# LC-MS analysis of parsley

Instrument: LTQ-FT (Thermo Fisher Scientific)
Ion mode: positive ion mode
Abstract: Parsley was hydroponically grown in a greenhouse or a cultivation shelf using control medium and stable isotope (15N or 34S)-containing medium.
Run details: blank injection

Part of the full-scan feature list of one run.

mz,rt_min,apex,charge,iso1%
341.2505,69.65,2.1e4,-,-
614.3281,71.51,2.1e4,-,-
341.2505,71.93,2.7e4,1,24
341.2504,72.11,2.1e4,-,-
614.3160,72.25,2.4e4,-,-
552.8849,72.25,2.3e4,-,-
432.2380,72.32,2.9e4,-,-
614.3341,72.35,2.1e4,-,-
267.1226,72.41,2.4e4,-,-
691.0859,72.41,2.3e4,-,-
418.2223,72.41,2.1e4,-,-
614.3000,72.44,2.6e4,-,-
552.8737,72.44,2.3e4,-,-
790.3782,72.48,4.8e5,1,45
795.3346,72.48,5.7e4,1,48
811.3092,72.48,3.8e4,1,50
387.1798,72.51,5.1e5,1,20
409.1620,72.51,6.4e4,1,26
425.1360,72.51,3.3e4,1,20
404.2064,72.54,3.0e5,1,21
614.2903,72.54,2.5e4,-,-
552.8628,72.54,2.2e4,-,-
691.0740,72.54,2.2e4,-,-
249.2060,72.65,2.1e4,1,20
639.2584,72.80,2.1e4,1,35
253.0823,72.90,4.0e4,-,-
789.8352,72.94,2.7e4,-,-
394.9231,72.94,2.4e4,-,-
552.8932,72.97,4.3e4,-,-
253.0792,73.04,3.1e4,-,-
255.0892,73.11,2.9e4,-,-
596.0629,73.11,2.4e4,-,-
613.6923,73.14,5.8e4,-,-
552.8590,73.14,5.2e4,-,-
691.1081,73.17,1.2e5,-,-
650.1764,73.17,1.1e5,2,84
253.0885,73.17,8.6e4,-,-
789.8323,73.17,8.0e4,-,-
847.1381,73.17,4.0e4,-,-
448.5390,73.17,2.4e4,-,-
450.7885,73.17,2.3e4,-,-
552.8728,73.20,1.3e5,-,-
1382.1258,73.20,6.7e4,-,-
610.5659,73.20,6.1e4,-,-
253.0793,73.20,5.8e4,1,26
394.9188,73.20,5.8e4,-,-
921.4380,73.20,5.0e4,-,-
776.2141,73.20,3.4e4,-,-
368.5801,73.20,2.6e4,-,-
518.5878,73.20,2.3e4,-,-
501.0150,73.20,2.2e4,-,-
752.5616,73.20,2.1e4,-,-
253.0856,73.22,6.2e6,1,16
614.3118,73.22,1.7e5,-,-
552.8825,73.22,1.4e5,-,-
691.0973,73.22,1.3e5,-,-
843.0976,73.22,1.3e5,-,-
560.3212,73.22,1.0e5,-,-
561.1957,73.22,9.8e4,-,-
612.6467,73.22,9.5e4,-,-
502.6174,73.22,9.0e4,-,-
563.8361,73.22,6.5e4,-,-
1105.7363,73.22,6.1e4,-,-
483.7234,73.22,5.5e4,-,-
425.3019,73.22,5.0e4,-,-
425.2944,73.22,4.6e4,-,-
483.0733,73.22,4.6e4,-,-
460.7386,73.22,4.5e4,-,-
564.7215,73.22,4.3e4,-,-
751.7739,73.22,4.1e4,-,-
561.6341,73.22,3.7e4,-,-
480.8125,73.22,3.2e4,-,-
448.2595,73.22,2.7e4,-,-
517.5929,73.22,2.6e4,-,-
670.7091,73.22,2.5e4,-,-
857.1648,73.22,2.1e4,-,-
505.1640,73.25,2.8e5,1,33
517.7172,73.25,1.5e5,-,-
964.8271,73.25,1.5e5,-,-
562.9532,73.25,1.4e5,-,-
962.2448,73.25,1.3e5,-,-
519.2124,73.25,1.3e5,1,31
967.4233,73.25,1.2e5,-,-
614.7416,73.25,1.1e5,-,-
516.9728,73.25,1.1e5,-,-
750.2054,73.25,1.1e5,-,-
552.8898,73.25,1.1e5,-,-
614.3210,73.25,1.1e5,-,-
675.7515,73.25,1.0e5,-,-
959.6766,73.25,1.0e5,-,-
677.0240,73.25,9.9e4,-,-
673.2209,73.25,9.9e4,-,-
562.0731,73.25,9.8e4,-,-
524.1373,73.25,8.9e4,2,64
1124.1144,73.25,8.4e4,-,-
518.4637,73.25,8.3e4,-,-
789.8170,73.25,7.9e4,-,-
481.1342,73.25,7.8e4,-,-
502.6242,73.25,7.6e4,-,-
1382.1484,73.25,7.4e4,-,-
847.0703,73.25,7.4e4,-,-
518.8377,73.25,6.6e4,-,-
839.1618,73.25,6.2e4,-,-
482.1018,73.25,5.8e4,-,-
519.5876,73.25,5.5e4,2,58
845.0791,73.25,5.4e4,-,-
966.1236,73.25,5.2e4,-,-
532.1237,73.25,5.1e4,2,97
520.3395,73.25,4.8e4,-,-
480.4912,73.25,4.8e4,-,-
450.5061,73.25,4.7e4,-,-
520.7164,73.25,4.7e4,-,-
368.5853,73.25,4.6e4,-,-
560.7580,73.25,4.3e4,-,-
841.1252,73.25,4.0e4,-,-
957.1219,73.25,3.9e4,-,-
479.8499,73.25,3.9e4,-,-
960.9583,73.25,3.5e4,-,-
562.5128,73.25,3.5e4,-,-
480.1704,73.25,3.4e4,-,-
527.0721,73.25,3.2e4,-,-
517.3447,73.25,3.2e4,-,-
745.5386,73.25,3.1e4,-,-
502.6342,73.25,3.0e4,-,-
611.6046,73.25,2.9e4,-,-
451.0713,73.25,2.7e4,-,-
559.8850,73.25,2.5e4,-,-
564.2785,73.25,2.4e4,-,-
614.2964,73.29,1.6e5,-,-
691.0856,73.29,1.3e5,-,-
502.6107,73.29,7.9e4,-,-
595.0599,73.29,6.7e4,-,-
394.9086,73.29,5.9e4,-,-
1105.7171,73.29,5.7e4,-,-
615.7946,73.29,5.0e4,-,-
671.9625,73.29,4.8e4,-,-
559.4493,73.29,4.8e4,-,-
481.7789,73.29,4.5e4,-,-
368.5904,73.29,4.3e4,-,-
460.7274,73.29,4.2e4,-,-
674.4835,73.29,4.2e4,-,-
605.0885,73.29,3.4e4,-,-
840.1426,73.29,3.2e4,-,-
776.7174,73.29,2.9e4,-,-
520.9676,73.29,2.8e4,-,-
519.9633,73.29,2.7e4,-,-
516.7253,73.29,2.7e4,-,-
522.2288,73.29,2.4e4,-,-
747.0878,73.32,9.2e4,-,-
748.6434,73.32,8.8e4,-,-
1125.8747,73.32,6.3e4,-,-
394.9145,73.32,6.1e4,-,-
1343.8794,73.32,5.8e4,-,-
846.0735,73.32,5.6e4,-,-
518.0902,73.32,5.4e4,-,-
1353.9995,73.32,5.0e4,-,-
460.7336,73.32,4.5e4,-,-
516.2305,73.32,4.4e4,-,-
614.3309,73.32,3.8e4,-,-
963.5337,73.32,3.6e4,-,-
1129.4105,73.32,3.6e4,-,-
1118.8662,73.32,3.4e4,-,-
450.2240,73.32,3.0e4,-,-
750.9887,73.32,3.0e4,-,-
958.3966,73.32,2.3e4,-,-
614.2848,73.35,1.1e5,-,-
1120.6107,73.35,9.2e4,-,-
1127.6397,73.35,7.7e4,-,-
1122.3597,73.35,7.2e4,-,-
502.5942,73.35,6.2e4,-,-
502.6041,73.35,6.0e4,-,-
789.7878,73.35,5.6e4,-,-
1348.9184,73.35,5.0e4,-,-
394.9042,73.35,4.5e4,-,-
394.8973,73.35,3.9e4,-,-
425.2811,73.35,2.8e4,-,-
449.9425,73.35,2.4e4,-,-
848.1385,73.35,2.3e4,1,76
1123.4042,73.35,2.1e4,-,-
614.3035,73.38,1.0e5,-,-
614.3372,73.59,4.6e4,-,-
341.2503,73.75,2.4e4,-,-
327.2712,74.42,2.4e4,-,-
614.3132,74.60,2.1e4,-,-
614.3064,74.63,2.1e4,-,-
614.3248,74.74,2.1e4,-,-
614.3154,75.12,2.3e4,-,-
253.0858,75.22,5.2e4,1,21
552.8962,75.22,2.1e4,-,-
327.2712,75.29,2.5e4,1,9
341.2505,75.53,3.4e4,1,18
614.3111,75.63,2.1e4,-,-
614.3313,75.80,2.2e4,-,-
253.0858,75.84,4.3e4,-,-
614.3101,76.04,2.2e4,-,-
614.2884,76.18,2.4e4,-,-
341.2505,76.21,3.5e4,-,-
253.0858,76.32,3.3e4,1,24
341.2505,76.59,3.9e4,1,23
614.3237,76.59,2.2e4,-,-
